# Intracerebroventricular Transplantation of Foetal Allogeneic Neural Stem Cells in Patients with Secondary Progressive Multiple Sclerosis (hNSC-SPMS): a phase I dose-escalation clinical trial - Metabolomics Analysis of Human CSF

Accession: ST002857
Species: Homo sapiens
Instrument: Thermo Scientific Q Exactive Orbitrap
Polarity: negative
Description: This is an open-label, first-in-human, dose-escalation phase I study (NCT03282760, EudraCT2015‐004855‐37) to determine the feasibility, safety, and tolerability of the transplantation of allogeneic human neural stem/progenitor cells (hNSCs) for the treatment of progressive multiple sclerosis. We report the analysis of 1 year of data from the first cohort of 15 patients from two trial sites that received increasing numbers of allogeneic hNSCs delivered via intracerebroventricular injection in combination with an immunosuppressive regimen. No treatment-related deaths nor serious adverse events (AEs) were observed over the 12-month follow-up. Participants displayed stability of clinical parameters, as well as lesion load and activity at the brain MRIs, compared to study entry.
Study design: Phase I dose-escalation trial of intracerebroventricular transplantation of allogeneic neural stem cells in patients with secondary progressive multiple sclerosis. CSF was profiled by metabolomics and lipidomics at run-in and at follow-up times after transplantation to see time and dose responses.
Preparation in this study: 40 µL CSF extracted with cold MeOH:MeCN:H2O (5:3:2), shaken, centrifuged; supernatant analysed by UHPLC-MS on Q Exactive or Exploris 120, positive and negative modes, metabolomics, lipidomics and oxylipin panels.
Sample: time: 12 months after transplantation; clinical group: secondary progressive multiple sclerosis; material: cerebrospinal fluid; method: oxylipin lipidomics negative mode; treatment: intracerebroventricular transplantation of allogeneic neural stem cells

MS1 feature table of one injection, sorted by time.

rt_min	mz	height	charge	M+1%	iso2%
0.88	315.0966	1.2e5	-	-	-
0.88	248.9785	1.2e5	-	-	-
0.88	137.0347	1.2e5	-	-	-
0.88	154.0614	1.2e5	-	-	-
0.88	124.8901	1.2e5	-	-	-
0.88	258.9970	1.1e5	-	-	-
0.88	213.0015	1.1e5	-	-	-
0.88	171.9461	1.1e5	-	-	-
0.88	208.9830	1.1e5	-	-	-
0.88	139.0503	1.0e5	-	-	-
0.88	134.8641	1.0e5	-	-	-
0.88	292.9429	9.8e4	-	-	-
0.88	269.9423	9.6e4	-	-	-
0.88	405.0069	9.5e4	-	-	-
0.88	144.0657	9.5e4	-	-	-
0.88	257.0761	9.4e4	-	-	-
0.88	260.0778	8.8e4	-	-	-
0.88	371.0108	8.6e4	-	-	-
0.88	335.9609	8.5e4	-	-	-
0.88	326.9842	8.4e4	-	-	-
0.88	316.9558	8.1e4	-	-	-
0.88	111.0188	8.1e4	-	-	-
0.88	467.9588	7.9e4	-	-	-
0.88	415.9009	7.7e4	-	-	-
0.88	235.9737	7.7e4	-	-	-
0.88	252.9799	7.6e4	-	-	-
0.88	258.9585	7.6e4	-	-	-
0.88	204.9412	7.3e4	-	-	-
0.88	347.0479	7.3e4	-	-	-
0.88	381.0398	7.1e4	-	-	-
0.88	104.9268	7.1e4	-	-	-
0.88	263.0387	6.9e4	-	-	-
0.88	242.1005	6.8e4	-	-	-
0.88	173.0459	6.6e4	-	-	-
0.88	142.0500	6.5e4	-	-	-
0.88	155.9507	6.4e4	-	-	-
0.88	282.0600	6.2e4	-	-	-
0.88	230.0129	6.0e4	-	-	-
0.88	269.0261	6.0e4	-	-	-
0.88	257.9002	5.8e4	-	-	-
0.88	155.0454	5.8e4	-	-	-
0.88	271.9399	5.7e4	-	-	-
0.88	294.9399	5.6e4	-	-	-
0.88	169.0611	5.5e4	-	-	-
0.88	347.9789	5.5e4	-	-	-
0.88	311.9557	5.3e4	-	-	-
0.88	192.9169	5.2e4	-	-	-
0.88	245.1144	5.2e4	-	-	-
0.88	353.9503	4.9e4	-	-	-
0.88	134.0461	4.8e4	-	-	-
0.88	269.0883	4.8e4	-	-	-
0.88	110.0236	4.7e4	-	-	-
0.88	143.9506	4.5e4	-	-	-
0.88	260.9556	4.5e4	-	-	-
0.88	144.9584	4.1e4	-	-	-
0.88	227.9048	3.7e4	-	-	-
0.88	247.0441	3.4e4	-	-	-
0.88	537.8816	3.4e4	-	-	-
0.88	271.9640	3.2e4	-	-	-
0.89	160.9979	2.4e5	-	-	-
0.89	125.0345	1.7e5	-	-	-
0.89	232.0591	1.5e5	-	-	-
0.89	107.0238	1.1e5	-	-	-
0.89	217.0295	9.4e4	-	-	-
0.89	369.9609	8.8e4	-	-	-
0.89	271.0706	8.0e4	-	-	-
0.89	479.9228	7.7e4	-	-	-
0.89	217.8836	7.6e4	-	-	-
0.89	178.0616	7.3e4	-	-	-
0.89	177.0221	7.1e4	-	-	-
0.89	291.0716	7.0e4	-	-	-
0.89	471.8628	6.1e4	-	-	-
0.89	138.0299	5.8e4	-	-	-
0.89	188.0457	5.6e4	-	-	-
0.89	322.8564	5.6e4	-	-	-
0.89	114.0185	4.8e4	-	-	-
0.89	337.0134	4.8e4	-	-	-
0.89	318.9528	4.6e4	-	-	-
0.89	320.8595	4.1e4	-	-	-
0.89	473.8596	4.0e4	-	-	-
0.89	272.9295	4.0e4	-	-	-
0.89	250.9757	3.9e4	-	-	-
0.89	217.0726	3.8e4	-	-	-
0.89	286.9347	3.8e4	-	-	-
0.89	206.9384	3.7e4	-	-	-
0.89	262.9007	3.5e4	-	-	-
0.89	148.9668	3.4e4	-	-	-
0.89	127.0138	3.1e4	-	-	-
0.90	181.9181	1.5e5	-	-	-
0.90	171.0267	1.1e5	-	-	-
0.90	166.0615	1.0e5	-	-	-
0.90	298.1413	8.5e4	-	-	-
0.90	162.9951	7.8e4	-	-	-
0.90	116.0242	7.6e4	-	-	-
0.90	198.9244	5.4e4	-	-	-
0.90	183.9152	5.0e4	-	-	-
0.90	341.9084	4.2e4	-	-	-
0.90	136.8622	4.0e4	-	-	-
0.90	120.8983	3.6e4	-	-	-
0.90	310.9695	2.5e4	-	-	-
0.90	162.0665	1.3e5	-	-	-
0.90	229.0690	1.2e5	-	-	-
0.90	160.0509	1.1e5	-	-	-
0.90	189.0777	1.0e5	-	-	-
0.90	119.0240	9.4e4	-	-	-
0.90	208.9533	9.1e4	-	-	-
0.90	423.9330	7.5e4	-	-	-
0.90	146.0351	7.1e4	-	-	-
0.90	166.8350	4.8e4	-	-	-
0.90	282.9582	4.7e4	-	-	-
0.90	141.0296	4.7e4	-	-	-
0.90	259.1302	3.9e4	-	-	-
0.90	360.9747	2.8e4	-	-	-
0.91	162.8417	1.3e5	-	-	-
0.91	164.8387	1.1e5	-	-	-
0.91	227.0536	9.8e4	-	-	-
0.91	154.9274	9.4e4	-	-	-
0.91	180.9203	7.5e4	-	-	-
0.91	145.9663	7.3e4	-	-	-
0.91	180.0772	7.2e4	-	-	-
0.91	118.0579	4.6e4	-	-	-
0.91	292.9871	4.2e4	-	-	-
0.91	350.9457	3.6e4	-	-	-
0.91	224.9991	3.1e4	-	-	-
0.91	135.0190	2.9e4	-	-	-
0.92	134.8937	1.2e5	-	-	-
0.92	172.9981	8.5e4	-	-	-
0.92	128.8704	5.2e4	-	-	-
0.92	125.8914	3.7e4	-	-	-
0.92	142.9953	3.5e4	-	-	-
0.92	127.0502	1.8e5	-	-	-
0.92	175.0137	7.9e4	-	-	-
0.92	154.8977	4.8e4	-	-	-
0.92	183.0269	4.5e4	-	-	-
0.93	130.0400	3.1e5	-	-	-
0.93	122.0349	2.4e5	-	-	-
0.93	121.0396	1.8e5	-	-	-
0.93	145.0512	1.6e5	-	-	-
0.93	131.0354	1.4e5	-	-	-
0.93	157.0512	1.2e5	-	-	-
0.93	152.0457	8.6e4	-	-	-
0.93	164.0458	8.5e4	-	-	-
0.93	149.0460	7.4e4	-	-	-
0.93	113.0344	7.3e4	-	-	-
0.93	108.0191	7.2e4	-	-	-
0.93	325.8880	4.7e4	-	-	-
0.93	176.0460	3.7e4	-	-	-
0.93	172.0510	3.5e4	-	-	-
0.93	190.0730	3.2e4	-	-	-
0.93	198.0784	3.1e4	-	-	-
0.93	126.8799	3.0e4	-	-	-
0.93	137.0458	2.9e4	-	-	-
0.93	177.0108	2.8e4	-	-	-
0.93	369.8777	2.6e4	-	-	-
0.93	184.0623	2.1e4	-	-	-
0.94	148.0507	3.0e5	-	-	-
0.94	136.0506	2.4e5	-	-	-
0.94	124.0505	1.8e5	-	-	-
0.94	102.9556	1.1e5	-	-	-
0.94	118.0399	1.1e5	-	-	-
0.94	140.0456	9.6e4	-	-	-
0.94	195.1135	6.5e4	-	-	-
0.94	150.0300	4.8e4	-	-	-
0.94	205.0728	4.7e4	-	-	-
0.94	216.0889	4.6e4	-	-	-
0.94	219.0885	4.6e4	-	-	-
0.94	156.0559	4.3e4	-	-	-
0.94	112.0504	3.8e4	-	-	-
0.94	158.0352	3.1e4	-	-	-
0.94	129.0295	2.9e4	-	-	-
0.94	174.0776	2.6e4	-	-	-
0.94	228.9030	2.4e4	-	-	-
0.94	134.0350	2.4e5	-	-	-
0.94	133.0397	1.4e5	-	-	-
0.94	187.0620	7.6e4	-	-	-
0.94	207.8365	5.8e4	-	-	-
0.94	185.0426	5.0e4	-	-	-
0.94	120.0192	3.6e4	-	-	-
0.94	231.0886	3.3e4	-	-	-
0.94	130.8675	3.3e4	-	-	-
0.94	239.0094	3.1e4	-	-	-
0.94	173.8684	3.1e4	-	-	-
0.94	183.0667	3.0e4	-	-	-
0.94	129.0448	2.8e4	-	-	-
0.94	148.9488	2.8e4	-	-	-
0.94	246.1001	2.6e4	-	-	-
0.95	181.0501	2.0e5	-	-	-
0.95	163.0618	1.8e5	-	-	-
0.95	177.0775	8.1e4	-	-	-
0.95	162.0189	6.5e4	-	-	-
0.95	112.0392	6.1e4	-	-	-
0.95	205.8394	5.8e4	-	-	-
0.95	193.0727	5.3e4	-	-	-
0.95	104.9526	5.1e4	-	-	-
0.95	238.9318	5.0e4	-	-	-
0.95	127.8725	4.8e4	-	-	-
0.95	126.0298	4.6e4	-	-	-
0.95	142.0401	4.3e4	-	-	-
0.95	214.0731	3.7e4	-	-	-
0.95	199.0622	3.4e4	-	-	-
0.95	488.8702	3.0e4	-	-	-
0.95	204.0891	2.9e4	-	-	-
0.95	312.9274	2.9e4	-	-	-
0.95	208.0725	2.4e4	-	-	-
0.96	175.0619	1.3e5	-	-	-
0.96	110.0348	1.2e5	-	-	-
0.96	135.0553	1.0e5	-	-	-
0.96	149.0348	4.1e4	-	-	-
0.96	196.0616	3.5e4	-	-	-
0.96	306.9196	3.2e4	-	-	-
0.96	170.9436	2.7e4	-	-	-
0.96	170.8702	2.6e4	-	-	-
0.96	195.0884	2.3e4	-	-	-
0.97	140.0109	2.6e4	-	-	-
0.97	245.9470	1.4e5	-	-	-
0.97	204.0775	3.5e4	-	-	-
0.98	189.9565	7.5e4	-	-	-
0.98	225.9155	6.3e4	-	-	-
0.98	356.9487	2.9e4	-	-	-
0.98	168.0659	2.7e4	-	-	-
0.98	286.9700	2.6e4	-	-	-
0.99	287.9418	5.9e4	-	-	-
0.99	363.8908	2.9e4	-	-	-
0.99	205.0981	2.2e4	-	-	-
0.99	123.0553	2.2e5	-	-	-
0.99	280.9895	8.7e4	-	-	-
0.99	447.8941	3.4e4	-	-	-
0.99	141.0547	2.4e4	-	-	-
0.99	176.9980	2.3e4	-	-	-
0.99	238.1199	2.3e4	-	-	-
0.99	132.0445	2.1e4	-	-	-
1.00	151.0504	1.4e5	-	-	-
1.00	164.9265	1.2e5	-	-	-
1.00	293.8828	5.7e4	-	-	-
1.01	167.0196	2.0e5	-	-	-
1.01	291.8854	7.5e4	-	-	-
1.01	200.9487	5.0e4	-	-	-
1.01	213.0254	4.3e4	-	-	-
1.01	150.9880	3.9e4	-	-	-
1.01	311.9431	3.1e4	-	-	-
1.01	301.9143	2.6e4	-	-	-
1.01	137.8914	2.5e4	-	-	-
1.01	251.1152	2.2e4	-	-	-
1.01	411.9591	4.6e4	-	-	-
1.01	316.9482	3.9e4	-	-	-
1.02	267.9291	1.2e5	-	-	-
1.02	136.9088	3.7e4	-	-	-
1.02	139.9071	3.7e4	-	-	-
1.02	254.9267	3.1e4	-	-	-
1.02	256.1207	2.1e4	-	-	-
1.03	357.9245	1.1e5	-	-	-
1.03	183.8973	4.3e4	-	-	-
1.03	262.9457	2.7e4	-	-	-
1.03	170.9436	2.2e4	-	-	-
1.03	244.8976	2.1e4	-	-	-
1.03	161.9613	1.5e5	-	-	-
1.03	335.9168	8.3e4	-	-	-
1.03	213.0490	3.9e4	-	-	-
1.04	136.8935	5.3e4	-	-	-
1.04	180.8990	4.0e4	-	-	-
1.04	585.9818	3.8e4	-	-	-
1.04	176.0460	2.3e4	-	-	-
1.04	316.0747	2.1e4	-	-	-
1.05	137.0710	2.0e5	-	-	-
1.05	114.9351	5.0e4	-	-	-
1.05	136.9314	3.4e4	-	-	-
1.05	155.0706	2.2e4	-	-	-
1.05	156.9585	4.9e4	-	-	-
1.05	148.9179	2.7e4	-	-	-
1.05	132.0656	2.2e4	-	-	-
1.05	181.0723	2.0e4	-	-	-
1.05	139.0158	2.0e4	-	-	-
1.06	248.9606	8.5e4	-	-	-
1.06	158.0815	6.4e4	-	-	-
1.06	139.0867	2.3e4	-	-	-
1.06	274.1315	2.1e4	-	-	-
1.07	118.0498	5.3e4	-	-	-
1.07	261.9144	3.6e4	-	-	-
1.07	397.8888	3.2e4	-	-	-
1.07	660.0010	2.8e4	-	-	-
1.07	307.9477	2.5e4	-	-	-
1.07	186.9290	5.6e4	-	-	-
1.07	379.9065	5.1e4	-	-	-
1.07	587.9790	3.4e4	-	-	-
1.07	149.0348	2.2e4	-	-	-
1.08	194.9733	4.7e4	-	-	-
1.08	310.9314	2.3e4	-	-	-
1.09	201.0775	6.8e4	-	-	-
1.09	164.9563	5.4e4	-	-	-
1.09	140.0581	3.1e4	-	-	-
1.09	242.1047	2.6e4	-	-	-
1.09	180.1136	2.2e4	-	-	-
1.09	219.9785	2.0e4	-	-	-
1.09	229.0691	1.5e5	-	-	-
1.09	188.9858	9.9e4	-	-	-
1.09	383.9766	7.4e4	-	-	-
1.09	177.0107	5.5e4	-	-	-
1.09	247.0138	5.4e4	-	-	-
1.09	361.9948	4.3e4	-	-	-
1.09	257.1010	3.8e4	-	-	-
1.09	225.8972	3.2e4	-	-	-
1.09	261.9783	2.9e4	-	-	-
1.09	286.9698	2.5e4	-	-	-
1.10	185.0425	2.1e5	-	-	-
1.10	175.0137	1.8e5	-	-	-
1.10	149.0711	1.5e5	-	-	-
1.10	243.0846	3.7e4	-	-	-
1.10	237.0145	3.4e4	-	-	-
1.10	232.1202	2.8e4	-	-	-
1.10	259.9990	2.8e4	-	-	-
1.10	206.9513	2.7e4	-	-	-
1.10	209.9498	2.7e4	-	-	-
1.10	228.0890	2.5e4	-	-	-
1.10	205.0979	2.3e4	-	-	-
1.10	136.8934	4.4e4	-	-	-
1.10	151.0697	2.6e4	-	-	-
1.11	149.0347	2.6e4	-	-	-
1.12	241.1194	4.0e4	-	-	-
1.12	204.0888	2.6e4	-	-	-
1.12	129.0449	2.4e4	-	-	-
1.12	584.1391	2.1e4	-	-	-
1.12	198.0781	3.1e4	-	-	-
1.12	188.0925	2.7e4	-	-	-
1.12	521.0832	2.5e4	-	-	-
1.13	233.1044	5.3e4	-	-	-
1.13	141.0296	2.8e4	-	-	-
1.14	172.0509	3.1e4	-	-	-
1.14	196.0724	2.9e4	-	-	-
1.14	116.0342	2.5e4	-	-	-
1.14	242.0555	2.4e4	-	-	-
1.14	175.0870	2.4e4	-	-	-
1.14	176.0460	2.3e4	-	-	-
1.14	195.0884	2.1e4	-	-	-
1.14	172.9907	1.5e5	-	-	-
1.14	137.0234	3.4e4	-	-	-
1.14	190.0729	2.8e4	-	-	-
1.14	260.1157	2.4e4	-	-	-
1.15	203.0013	4.5e4	-	-	-
1.15	331.0916	2.8e4	-	-	-
1.15	251.1152	2.7e4	-	-	-
1.16	263.1040	2.8e5	1	15	-
1.16	297.9011	3.1e4	-	-	-
1.16	170.8325	2.3e4	-	-	-
1.17	244.9977	4.8e4	-	-	-
1.17	328.9041	2.6e4	-	-	-
1.18	212.0020	8.2e4	-	-	-
1.18	179.0930	3.7e4	-	-	-
1.18	116.0342	2.1e4	-	-	-
1.18	238.0697	1.4e5	-	-	-
1.19	228.0408	6.1e4	-	-	-
1.19	179.0709	2.6e4	-	-	-
1.20	282.0961	2.1e4	-	-	-
1.20	151.0868	5.6e4	-	-	-
1.21	225.0074	2.6e5	-	-	-
1.21	240.0642	5.3e4	-	-	-
1.21	387.0978	2.1e4	-	-	-
1.22	127.0866	2.1e5	-	-	-
1.22	241.0693	3.7e4	-	-	-
1.22	226.0068	3.7e4	-	-	-
1.22	118.9651	2.8e4	-	-	-
1.23	227.0041	3.0e4	-	-	-
1.23	241.1094	2.5e4	-	-	-
1.23	155.0706	2.2e4	-	-	-
1.23	572.1127	2.0e4	-	-	-
1.23	178.0504	8.8e4	-	-	-
1.23	187.0138	4.3e4	-	-	-
1.24	122.0712	2.6e4	-	-	-
1.24	134.0602	2.2e4	-	-	-
1.24	190.0729	2.0e4	-	-	-
1.25	197.0426	7.1e4	-	-	-
1.25	259.0139	2.7e4	-	-	-
1.25	132.0444	2.1e4	-	-	-
1.26	339.9197	4.9e4	-	-	-
1.26	161.0712	3.9e4	-	-	-
1.27	255.1352	3.2e4	-	-	-
1.27	329.9013	3.6e4	-	-	-
1.27	260.9163	2.3e4	-	-	-
1.29	132.9223	7.4e4	-	-	-
1.29	150.9820	4.2e4	-	-	-
1.29	205.8394	2.6e4	-	-	-
1.30	188.9486	3.5e4	-	-	-
1.30	248.1406	3.3e4	-	-	-
1.30	176.9979	2.7e4	-	-	-
1.30	213.1130	2.3e4	-	-	-
1.30	256.1304	2.0e4	-	-	-
1.31	144.9584	3.9e4	-	-	-
1.32	181.8969	3.7e4	-	-	-
1.32	211.1085	2.8e4	-	-	-
1.32	180.9120	2.5e4	-	-	-
1.32	286.9700	2.1e4	-	-	-
1.32	204.9931	2.0e4	-	-	-
1.33	190.9279	1.1e5	-	-	-
1.33	207.8364	2.9e4	-	-	-
1.33	125.8986	2.7e4	-	-	-
1.33	165.0186	2.4e4	-	-	-
1.33	199.1084	2.1e4	-	-	-
1.33	283.2646	2.1e4	-	-	-
1.34	153.1024	7.8e4	-	-	-
1.35	365.8883	2.8e4	-	-	-
1.35	241.8922	2.2e4	-	-	-
